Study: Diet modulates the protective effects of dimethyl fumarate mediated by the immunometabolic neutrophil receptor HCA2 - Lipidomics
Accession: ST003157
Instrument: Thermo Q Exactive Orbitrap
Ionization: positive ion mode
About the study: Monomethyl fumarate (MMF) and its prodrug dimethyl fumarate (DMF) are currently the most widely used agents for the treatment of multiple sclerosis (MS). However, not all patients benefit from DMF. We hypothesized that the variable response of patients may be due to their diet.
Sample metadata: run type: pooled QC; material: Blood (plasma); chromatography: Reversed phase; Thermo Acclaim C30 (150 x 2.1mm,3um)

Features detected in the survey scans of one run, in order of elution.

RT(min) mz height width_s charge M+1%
3.98 808.0309 3.6e6 16 2 78
3.98 524.4330 3.2e6 16 - -
3.98 1020.7011 2.2e6 16 - -
3.98 1019.6989 1.9e6 20 - -
3.98 1044.7014 1.7e6 11 - -
4.01 1571.0914 9.1e6 9 1 94
4.01 1085.6852 4.7e6 14 1 61
4.01 1365.3864 4.7e6 11 2 101
4.01 1058.7207 3.6e6 9 2 106
4.01 1627.5667 3.1e6 9 - -
4.01 893.5874 1.7e6 16 - -
4.01 869.3700 1.1e6 24 - -
4.06 1103.7041 2.7e6 14 2 145
4.06 1661.0599 2.4e6 9 - -
4.06 506.3396 1.9e6 14 - -
4.06 1154.6863 1.3e6 22 - -
4.06 645.7615 1.2e6 22 - -
4.09 1095.7277 5.2e6 14 1 67
4.09 1005.6824 3.7e6 14 - -
4.09 1027.6650 3.7e6 14 1 52
4.09 871.5772 1.9e6 7 - -
4.14 572.3660 7.0e6 9 1 29
4.14 614.3380 4.5e6 10 - -
4.14 1049.6498 2.2e6 7 - -
4.18 594.4103 3.4e6 7 - -
4.18 616.3916 1.3e6 5 1 40
4.18 526.2862 1.1e6 7 - -
4.18 544.3362 9.4e5 13 - -
4.18 913.3335 6.6e5 7 - -
4.18 696.4573 6.4e5 7 - -
4.18 617.1770 5.1e5 10 - -
4.18 827.5480 4.7e5 7 - -
4.18 806.0380 3.9e5 7 - -
4.21 576.4003 1.6e6 10 1 35
4.21 696.5221 3.5e5 6 - -
4.21 519.3241 2.7e5 6 - -
4.23 408.3068 2.9e6 8 1 24
4.23 793.6250 2.5e6 6 1 54
4.23 431.3826 2.2e6 8 - -
4.23 771.6429 1.7e6 6 - -
